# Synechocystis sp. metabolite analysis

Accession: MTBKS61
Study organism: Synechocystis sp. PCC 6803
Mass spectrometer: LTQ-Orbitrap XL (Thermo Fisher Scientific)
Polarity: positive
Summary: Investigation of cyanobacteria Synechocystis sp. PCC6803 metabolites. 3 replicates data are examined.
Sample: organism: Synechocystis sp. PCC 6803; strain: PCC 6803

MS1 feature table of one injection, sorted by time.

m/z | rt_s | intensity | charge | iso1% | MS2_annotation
308.0042 | 156 | 2.7e6 | - | - |
235.1833 | 156 | 1.6e6 | - | - |
1101.6962 | 240 | 2.6e6 | 1 | 65 |
818.4120 | 302 | 4.5e7 | 2 | 87 |
821.4054 | 302 | 2.7e7 | 2 | 89 |
540.6121 | 302 | 1.9e7 | 3 | 96 |
380.0320 | 302 | 9.3e6 | 1 | 16 |
553.2608 | 302 | 6.6e6 | 3 | 91 |
350.1167 | 302 | 6.3e6 | 1 | 14 |
415.1974 | 302 | 5.5e6 | - | - |
843.4538 | 302 | 5.1e6 | 1 | 44 |
1619.8222 | 302 | 4.8e6 | 1 | 109 |
379.0383 | 302 | 4.6e6 | - | - |
547.9354 | 302 | 3.7e6 | 3 | 111 |
625.2753 | 302 | 3.7e6 | - | - |
415.4480 | 302 | 3.7e6 | - | - |
1115.0531 | 302 | 3.2e6 | - | - |
1080.2179 | 302 | 3.0e6 | 3 | 185 |
411.2031 | 302 | 2.6e6 | - | - |
607.2649 | 302 | 2.5e6 | 1 | 38 |
586.6347 | 302 | 2.3e6 | 3 | 105 |
235.1837 | 302 | 1.8e6 | - | - |
411.4539 | 302 | 1.8e6 | - | - |
612.2900 | 302 | 1.3e6 | - | - |
235.1859 | 302 | 1.3e6 | - | - |
235.1742 | 302 | 1.2e6 | - | - |
534.9365 | 302 | 1.0e6 | 3 | 58 |
236.1776 | 302 | 1.0e6 | - | - |
812.9202 | 302 | 9.6e5 | - | - |
609.3032 | 302 | 9.5e5 | - | - |
810.4497 | 302 | 9.1e5 | 2 | 90 |
579.2695 | 302 | 9.1e5 | - | - |
810.8754 | 302 | 7.6e5 | - | - |
1081.8872 | 302 | 7.6e5 | - | - |
609.2541 | 302 | 6.4e5 | - | - |
415.6993 | 302 | 6.0e5 | - | - |
411.7041 | 302 | 5.9e5 | - | - |
879.9506 | 302 | 5.5e5 | - | - |
641.2706 | 302 | 5.3e5 | - | - |
891.4409 | 302 | 5.2e5 | - | - |
874.4431 | 302 | 5.0e5 | 2 | 69 |
1255.5334 | 302 | 4.9e5 | 1 | 98 |
235.1684 | 302 | 3.4e5 | - | - |
846.4354 | 302 | 2.9e5 | - | - |
235.1719 | 302 | 2.8e5 | - | - |
838.9254 | 302 | 2.6e5 | 2 | 122 |
810.3398 | 302 | 2.5e5 | - | - |
198.8211 | 302 | 2.5e5 | - | - |
810.9842 | 302 | 2.3e5 | - | - |
174.1277 | 311 | 1.7e6 | 1 | 13 |
1146.7540 | 311 | 1.1e6 | 1 | 69 |
170.0964 | 311 | 9.2e5 | 1 | 11 |
1119.7262 | 311 | 6.1e5 | - | - |
271.1879 | 311 | 3.0e5 | - | - |
175.0899 | 311 | 3.0e5 | - | - |
817.5128 | 314 | 3.8e5 | 1 | 42 |
1101.6960 | 317 | 4.1e6 | 1 | 71 | C60H93N8O11+
331.2841 | 317 | 1.8e6 | - | - |
493.3370 | 317 | 1.5e6 | 1 | 27 |
313.2736 | 317 | 1.4e6 | 1 | 18 |
475.3264 | 317 | 1.3e6 | - | - |
591.4983 | 317 | 1.2e6 | - | - |
865.5079 | 317 | 9.9e5 | - | - |
751.5358 | 317 | 7.8e5 | - | - |
589.4826 | 317 | 7.7e5 | - | - |
687.5518 | 317 | 6.4e5 | 1 | 50 |
831.5014 | 317 | 4.9e5 | - | - |
767.5309 | 317 | 3.9e5 | 1 | 52 |
539.2883 | 317 | 3.8e5 | 1 | 26 |
794.5177 | 317 | 3.8e5 | - | - |
605.4774 | 317 | 3.6e5 | - | - |
749.5199 | 317 | 3.6e5 | - | - |
587.4669 | 317 | 3.5e5 | - | - |
765.5153 | 317 | 2.9e5 | 1 | 49 |
775.4759 | 317 | 2.6e5 | - | - |
515.3188 | 317 | 2.4e5 | - | - |
261.1444 | 317 | 2.4e5 | - | - |
621.3763 | 317 | 2.4e5 | - | - |
777.4917 | 317 | 2.2e5 | - | - |
820.5335 | 317 | 2.2e5 | - | - |
276.1076 | 321 | 1.1e6 | - | - |
863.4922 | 321 | 6.4e5 | - | - |
883.5187 | 321 | 5.8e5 | - | - |
899.5135 | 321 | 5.6e5 | 1 | 36 |
753.5518 | 321 | 5.3e5 | - | - |
557.2990 | 321 | 5.3e5 | - | - |
510.3635 | 321 | 4.5e5 | 1 | 28 |
963.5897 | 321 | 4.3e5 | - | - |
932.6309 | 321 | 3.8e5 | - | - |
885.5347 | 321 | 3.8e5 | - | - |
965.6072 | 321 | 3.7e5 | 1 | 50 |
713.3872 | 321 | 3.5e5 | 1 | 43 |
897.4974 | 321 | 3.2e5 | 1 | 40 |
685.3559 | 321 | 2.8e5 | - | - |
964.6209 | 321 | 2.5e5 | - | - |
861.4763 | 321 | 2.3e5 | - | - |
1118.7229 | 324 | 8.9e5 | - | - |
981.6007 | 324 | 3.5e5 | 1 | 54 |
816.4411 | 324 | 3.1e5 | - | - |
795.4375 | 324 | 2.3e5 | - | - |
800.4641 | 327 | 5.6e5 | 1 | 38 |
228.2685 | 327 | 5.3e5 | 1 | 20 |
901.2462 | 327 | 3.7e5 | 3 | 156 |
249.2059 | 327 | 2.5e5 | - | - |
805.4192 | 327 | 2.5e5 | - | - |
336.1664 | 327 | 2.4e5 | - | - |
190.0709 | 330 | 1.2e6 | - | - |
394.3789 | 330 | 1.0e6 | 1 | 22 |
1084.5755 | 330 | 9.0e5 | 1 | 60 |
998.6264 | 330 | 3.6e5 | 1 | 54 |
270.2790 | 330 | 2.4e5 | - | - |
214.2529 | 333 | 5.8e5 | 1 | 12 |
828.5835 | 333 | 2.7e5 | 1 | 51 |
297.2899 | 333 | 2.6e5 | - | - |
190.0709 | 336 | 7.3e6 | 1 | 7 |
573.3034 | 336 | 2.3e6 | 1 | 27 |
172.0604 | 336 | 1.0e6 | - | - |
555.2925 | 336 | 8.8e5 | 1 | 26 |
595.2860 | 336 | 3.6e5 | 1 | 27 |
590.3300 | 336 | 2.5e5 | 1 | 32 |
288.1552 | 339 | 2.4e5 | - | - |
440.3844 | 342 | 2.2e5 | 1 | 21 |
397.2079 | 345 | 5.3e5 | 1 | 15 |
424.3894 | 345 | 3.2e5 | 1 | 29 |
329.3160 | 348 | 3.3e5 | 1 | 16 |
401.2895 | 351 | 2.8e5 | 1 | 21 |
299.3055 | 351 | 2.4e5 | 1 | 19 |
475.3263 | 354 | 5.1e5 | 1 | 26 |
832.4359 | 354 | 4.5e5 | 1 | 41 |
399.3578 | 354 | 2.8e5 | 1 | 25 |
243.0974 | 357 | 1.0e6 | 1 | 10 |
222.0621 | 357 | 2.7e5 | - | - |
672.4164 | 360 | 8.2e6 | 1 | 36 |
655.3899 | 360 | 4.6e6 | 1 | 35 |
677.3717 | 360 | 2.9e6 | 1 | 33 |
493.3369 | 360 | 2.0e6 | 1 | 28 |
1326.7996 | 360 | 1.3e6 | 1 | 79 |
637.3793 | 360 | 9.8e5 | 1 | 34 |
1309.7734 | 360 | 6.8e5 | 1 | 62 |
301.2848 | 360 | 6.4e5 | 1 | 20 |
347.1718 | 360 | 5.3e5 | 2 | 27 |
1331.7550 | 360 | 4.7e5 | 1 | 67 |
1142.6076 | 360 | 4.0e5 | 1 | 63 |
897.4806 | 360 | 3.7e5 | 1 | 54 |
1263.6638 | 360 | 3.3e5 | 1 | 67 |
802.5678 | 360 | 3.2e5 | 1 | 52 |
700.4478 | 360 | 3.1e5 | 1 | 33 |
331.2841 | 364 | 1.4e6 | 1 | 21 |
1137.6063 | 364 | 5.5e5 | 2 | 127 |
339.1831 | 364 | 2.8e5 | 2 | 33 |
360.3106 | 367 | 8.6e5 | 1 | 20 |
271.2743 | 367 | 5.6e5 | 1 | 14 |
995.9626 | 370 | 9.1e5 | 3 | 183 |
1156.5871 | 370 | 6.2e5 | 1 | 56 |
274.1396 | 370 | 3.6e5 | 1 | 12 |
670.4008 | 370 | 3.0e5 | 1 | 28 |
588.3676 | 373 | 4.3e5 | 1 | 29 |
1114.5761 | 379 | 3.5e5 | 1 | 59 |
560.3362 | 382 | 2.3e6 | 1 | 28 |
182.1903 | 385 | 4.5e5 | 1 | 10 |
266.0692 | 396 | 4.1e5 | 1 | 8 |
284.0797 | 396 | 4.0e5 | 1 | 8 |
618.3782 | 403 | 1.7e6 | 1 | 36 |
263.1237 | 403 | 3.8e5 | 1 | 9 |
1078.6458 | 403 | 3.0e5 | 1 | 66 |
171.0513 | 409 | 4.0e5 | - | - |
706.4371 | 409 | 3.3e5 | 1 | 35 |
208.1002 | 409 | 3.1e5 | - | - |
886.5008 | 412 | 3.0e5 | 1 | 44 |
1092.6245 | 418 | 2.4e6 | 1 | 57 |
1090.6094 | 418 | 1.6e6 | 1 | 59 |
1050.6143 | 418 | 2.2e5 | 1 | 57 |
171.1492 | 422 | 2.5e6 | - | - |
199.1805 | 422 | 2.9e5 | 1 | 11 |
316.2117 | 425 | 2.5e5 | 1 | 19 |
296.1352 | 428 | 2.5e5 | 1 | 13 |
1106.6043 | 434 | 9.0e5 | 1 | 59 |
171.1493 | 438 | 2.4e6 | - | - |
294.1183 | 444 | 9.5e5 | 1 | 13 |
298.0967 | 451 | 9.9e5 | 1 | 13 |
187.1263 | 451 | 5.3e5 | - | - |
171.1492 | 454 | 2.1e6 | 1 | 13 |
401.1140 | 459 | 2.7e5 | 1 | 13 |
192.0516 | 462 | 1.4e6 | - | - |
245.0767 | 465 | 1.0e7 | 1 | 10 |
183.0420 | 465 | 3.1e5 | 2 | 12 |
1122.5994 | 465 | 2.5e5 | 1 | 62 |
171.1492 | 472 | 1.0e6 | - | - |
1124.6160 | 487 | 4.6e5 | 1 | 63 |
384.1148 | 487 | 3.4e5 | 1 | 15 |
553.2610 | 487 | 2.3e5 | - | - |
980.5363 | 496 | 2.9e5 | 1 | 57 |
300.0746 | 499 | 2.2e6 | 1 | 10 |
282.0641 | 499 | 9.5e5 | 1 | 10 |
322.0565 | 499 | 2.5e5 | - | - |
959.9488 | 499 | 2.3e5 | 2 | 81 |
966.5205 | 502 | 2.4e5 | 1 | 48 |
540.6122 | 505 | 1.3e6 | 3 | 88 |
479.1871 | 511 | 3.3e5 | 1 | 20 |
194.0672 | 514 | 1.2e6 | - | - |
192.0516 | 517 | 2.2e6 | - | - |
938.4891 | 526 | 3.4e5 | 1 | 44 |
350.1168 | 535 | 1.1e6 | - | - |
708.5408 | 538 | 5.8e6 | 1 | 46 |
924.4734 | 538 | 3.2e5 | 1 | 46 |
434.1954 | 547 | 7.7e5 | 1 | 19 |
821.9071 | 569 | 2.3e5 | - | - |
1256.6849 | 569 | 2.2e5 | 1 | 25 |
1254.6780 | 578 | 8.6e5 | 1 | 65 |
1252.6624 | 578 | 5.6e5 | 1 | 66 |
791.2878 | 578 | 2.7e5 | 1 | 30 |
252.1090 | 581 | 2.0e6 | 1 | 10 |
188.0705 | 581 | 2.3e5 | - | - |
166.0862 | 587 | 1.0e7 | 1 | 0 | C9H11NO2 [M+H]+
205.0971 | 587 | 3.5e6 | 1 | 11 |
152.0566 | 587 | 8.2e5 | 1 | 6 |
188.0706 | 587 | 5.4e5 | - | - |
268.1039 | 590 | 1.8e6 | 1 | 10 |
192.1594 | 590 | 1.3e6 | 1 | 7 |
275.1600 | 590 | 2.7e5 | 1 | 13 |
166.0862 | 593 | 5.2e6 | 1 | 20 | C9H11NO2 [M+H]+
1268.6574 | 596 | 3.6e5 | - | - |
194.0672 | 602 | 6.6e5 | - | - |
281.1494 | 618 | 6.1e5 | 1 | 12 |
218.1023 | 621 | 6.0e5 | 1 | 6 |
1269.6608 | 621 | 2.8e5 | 1 | 39 |
268.0965 | 625 | 1.1e6 | - | - |
268.1083 | 627 | 1.9e6 | 1 | 10 |
268.0986 | 627 | 1.6e6 | - | - |
268.1170 | 627 | 6.3e5 | 1 | 15 |
268.0882 | 627 | 5.6e5 | 1 | 14 |
215.1879 | 627 | 5.5e5 | 2 | 25 |
268.1262 | 627 | 3.5e5 | - | - |
268.0824 | 627 | 3.3e5 | 1 | 8 |
429.3685 | 627 | 2.4e5 | 1 | 27 |
268.1036 | 629 | 1.7e8 | 1 | 11 |
955.3991 | 629 | 2.7e5 | 1 | 39 |
269.1022 | 631 | 2.5e6 | - | - |
268.1102 | 631 | 1.3e6 | 1 | 15 |
268.0933 | 631 | 7.7e5 | 1 | 13 |
268.1133 | 631 | 7.5e5 | 1 | 12 |
268.0904 | 631 | 6.1e5 | 1 | 15 |
268.1227 | 631 | 3.1e5 | 1 | 17 |
268.0841 | 631 | 3.0e5 | 1 | 11 |
268.1284 | 631 | 2.2e5 | - | - |
295.1287 | 633 | 3.6e6 | 1 | 14 |
261.1490 | 634 | 2.4e5 | 1 | 10 |
261.1444 | 636 | 2.1e7 | 1 | 12 | C11H21N2O5+
204.0866 | 636 | 5.4e5 | - | - |
222.0972 | 640 | 9.6e5 | 1 | 8 |
204.0866 | 642 | 5.2e5 | 1 | 8 |
1118.7229 | 649 | 4.5e5 | - | - |
544.2361 | 657 | 3.4e5 | 1 | 22 |
150.0583 | 659 | 1.5e6 | - | - |
220.1179 | 659 | 5.0e5 | 1 | 12 |
202.1801 | 659 | 2.9e5 | 1 | 9 |
284.0987 | 661 | 3.6e7 | 1 | 11 |
567.1905 | 661 | 2.0e6 | 1 | 20 |
285.0964 | 661 | 6.3e5 | - | - |
306.0807 | 661 | 4.0e5 | 1 | 10 |
892.3724 | 661 | 2.4e5 | 1 | 41 |
951.9607 | 664 | 4.2e5 | 2 | 98 |
150.0583 | 667 | 4.5e6 | 1 | 5 |
222.0972 | 678 | 4.3e5 | 1 | 8 |
204.0866 | 678 | 4.0e5 | 1 | 7 |
1136.3071 | 681 | 1.1e6 | 3 | 212 |
1703.9563 | 681 | 7.9e5 | 2 | 194 |
162.0761 | 691 | 1.5e6 | 1 | 5 |
192.0516 | 691 | 1.1e6 | - | - |
497.1976 | 691 | 9.5e5 | 1 | 20 |
180.0516 | 691 | 3.2e5 | - | - |
189.1234 | 691 | 3.2e5 | 1 | 8 |
1146.7539 | 691 | 2.9e5 | 1 | 70 |
1119.7263 | 691 | 2.8e5 | 1 | 35 |
195.0876 | 694 | 3.3e5 | - | - |
182.0811 | 701 | 3.4e6 | - | - | C9H12NO3+
165.0546 | 707 | 7.4e5 | 1 | 8 |
182.0811 | 709 | 1.3e7 | 1 | 0 | C9H12NO3+
279.1008 | 709 | 9.4e6 | 1 | 12 |
183.0845 | 709 | 1.3e6 | 1 | 3 |
247.1287 | 712 | 2.1e7 | 1 | 11 |
610.2180 | 712 | 2.9e5 | 1 | 31 |
200.0587 | 717 | 6.9e5 | 1 | 4 |
173.1397 | 720 | 3.2e5 | - | - |
354.0787 | 727 | 1.2e6 | 1 | 11 |
185.0669 | 727 | 1.2e6 | 1 | 7 |
167.0563 | 727 | 3.9e5 | - | - |
217.1546 | 727 | 2.9e5 | 1 | 10 |
872.9221 | 730 | 4.1e5 | 2 | 82 |
251.0365 | 730 | 2.3e5 | - | - |
231.1703 | 733 | 2.4e5 | 1 | 10 |
274.0807 | 737 | 3.7e5 | - | - |
255.1073 | 740 | 4.8e6 | 1 | 9 | C9H19O8+
277.0893 | 740 | 6.6e5 | 1 | 9 |
509.2074 | 740 | 4.1e5 | 1 | 21 |
167.5441 | 740 | 3.2e5 | - | - |
856.9820 | 740 | 3.1e5 | - | - |
159.5553 | 740 | 2.4e5 | - | - |
1141.6388 | 743 | 2.4e6 | 3 | 194 |
1711.9538 | 743 | 1.7e6 | 2 | 193 |
856.7313 | 743 | 2.7e5 | 2 | 79 |
821.4056 | 745 | 2.6e5 | - | - |
311.1236 | 748 | 1.3e6 | 1 | 15 |
368.1549 | 748 | 1.0e6 | 1 | 15 |
222.0972 | 748 | 3.9e5 | - | - |
390.1368 | 748 | 3.6e5 | 1 | 16 |
1218.9954 | 754 | 4.4e5 | - | - |
597.2171 | 754 | 3.4e5 | - | - |
345.1324 | 756 | 1.4e6 | 1 | 12 |
1218.6611 | 756 | 4.9e5 | - | - |
1218.3273 | 756 | 4.8e5 | 1 | 60 |
574.1945 | 756 | 4.6e5 | - | - |
309.0426 | 756 | 2.5e5 | - | - |
293.0650 | 756 | 2.2e5 | - | - |
1154.5094 | 759 | 4.6e5 | - | - |
839.3461 | 759 | 4.4e5 | 1 | 22 |
1040.9794 | 759 | 2.5e5 | - | - |
333.1324 | 759 | 2.5e5 | - | - |
1164.8447 | 761 | 3.4e5 | 2 | 183 |
230.0788 | 761 | 3.0e5 | - | - |
820.7498 | 761 | 2.6e5 | - | - |
1282.3528 | 761 | 2.5e5 | - | - |
1392.4062 | 763 | 2.7e6 | - | - |
1048.8130 | 763 | 1.0e6 | 1 | 70 |
247.0957 | 763 | 9.2e5 | - | - |
1394.4056 | 763 | 8.4e5 | - | - |
1383.8930 | 763 | 7.5e5 | 2 | 98 |
230.0625 | 763 | 6.6e5 | - | - |
706.2236 | 763 | 5.3e5 | - | - |
1277.8754 | 763 | 5.2e5 | 2 | 89 |
1281.8535 | 763 | 4.5e5 | - | - |
1613.4582 | 763 | 4.2e5 | 2 | 126 |
936.2774 | 763 | 3.8e5 | - | - |
230.0575 | 763 | 3.3e5 | - | - |
289.1062 | 763 | 3.0e5 | - | - |
1611.1178 | 763 | 2.9e5 | - | - |
1381.7224 | 763 | 2.9e5 | 3 | 130 |
230.0690 | 765 | 9.8e7 | 1 | 6 |
459.1310 | 765 | 6.3e7 | 1 | 14 |
688.1931 | 765 | 2.7e7 | 1 | 22 |
917.2554 | 765 | 1.7e7 | 1 | 31 |
1146.3177 | 765 | 1.2e7 | 1 | 47 |
481.1130 | 765 | 6.7e6 | 1 | 12 |
1375.3797 | 765 | 5.7e6 | 1 | 70 |
1031.7864 | 765 | 2.5e6 | 2 | 73 |
1260.8487 | 765 | 2.1e6 | 2 | 84 |
1604.4418 | 765 | 1.9e6 | 1 | 112 |
1146.8191 | 765 | 1.8e6 | 1 | 59 |
925.7687 | 765 | 1.7e6 | 2 | 58 |
1040.2998 | 765 | 1.6e6 | 2 | 66 |
1375.8813 | 765 | 1.6e6 | 2 | 257 |
1154.8310 | 765 | 1.5e6 | 2 | 86 |
811.2375 | 765 | 1.3e6 | 2 | 52 |
275.1270 | 765 | 1.1e6 | - | - |
1489.9108 | 765 | 1.1e6 | 2 | 107 |
1042.7777 | 765 | 9.6e5 | 2 | 63 |
1604.9428 | 765 | 9.5e5 | 2 | 218 |
1269.3620 | 765 | 9.2e5 | 2 | 85 |
917.7569 | 765 | 8.2e5 | 1 | 48 |
231.0689 | 765 | 8.1e5 | - | - |
1157.3084 | 765 | 7.7e5 | 2 | 87 |
928.2466 | 765 | 7.6e5 | 1 | 45 |
1621.4683 | 765 | 6.8e5 | 1 | 105 |
1833.5035 | 765 | 5.1e5 | 1 | 144 |
504.1889 | 765 | 5.0e5 | - | - |
1498.4243 | 765 | 4.8e5 | 2 | 141 |
1718.9724 | 765 | 4.8e5 | 2 | 123 |
1386.8704 | 765 | 4.3e5 | 2 | 108 |
1612.9546 | 765 | 4.3e5 | 1 | 121 |
928.7479 | 765 | 4.1e5 | 2 | 83 |
1529.0880 | 765 | 4.0e5 | 1 | 58 |
1528.7552 | 765 | 4.0e5 | 1 | 79 |
1835.0050 | 765 | 3.7e5 | 2 | 178 |
1529.4216 | 765 | 3.6e5 | - | - |
1605.1091 | 765 | 3.5e5 | 1 | 64 |
1500.8966 | 765 | 3.4e5 | 2 | 114 |
1605.7751 | 765 | 3.3e5 | - | - |
1452.0683 | 765 | 3.2e5 | 3 | 144 |
1681.7973 | 765 | 3.1e5 | - | - |
1611.4516 | 765 | 3.1e5 | - | - |
1396.3819 | 765 | 3.0e5 | - | - |
1534.7636 | 765 | 3.0e5 | - | - |
733.2511 | 765 | 2.7e5 | - | - |
1458.0764 | 765 | 2.6e5 | 3 | 153 |
1316.7195 | 765 | 2.6e5 | - | - |
1535.0978 | 765 | 2.6e5 | - | - |
1727.4865 | 765 | 2.6e5 | 2 | 127 |
1376.7126 | 765 | 2.6e5 | - | - |
1681.4631 | 765 | 2.5e5 | 1 | 117 |
1534.4313 | 765 | 2.5e5 | - | - |
1229.0145 | 765 | 2.4e5 | - | - |
1509.4121 | 765 | 2.4e5 | 2 | 126 |
1843.0175 | 765 | 2.4e5 | - | - |
1615.4261 | 765 | 2.4e5 | 2 | 131 |
1379.3774 | 765 | 2.3e5 | - | - |
1687.4724 | 765 | 2.3e5 | - | - |
1311.0444 | 765 | 2.3e5 | - | - |
942.2352 | 765 | 2.2e5 | - | - |
230.0637 | 767 | 1.4e6 | - | - |
230.0739 | 767 | 1.1e6 | - | - |
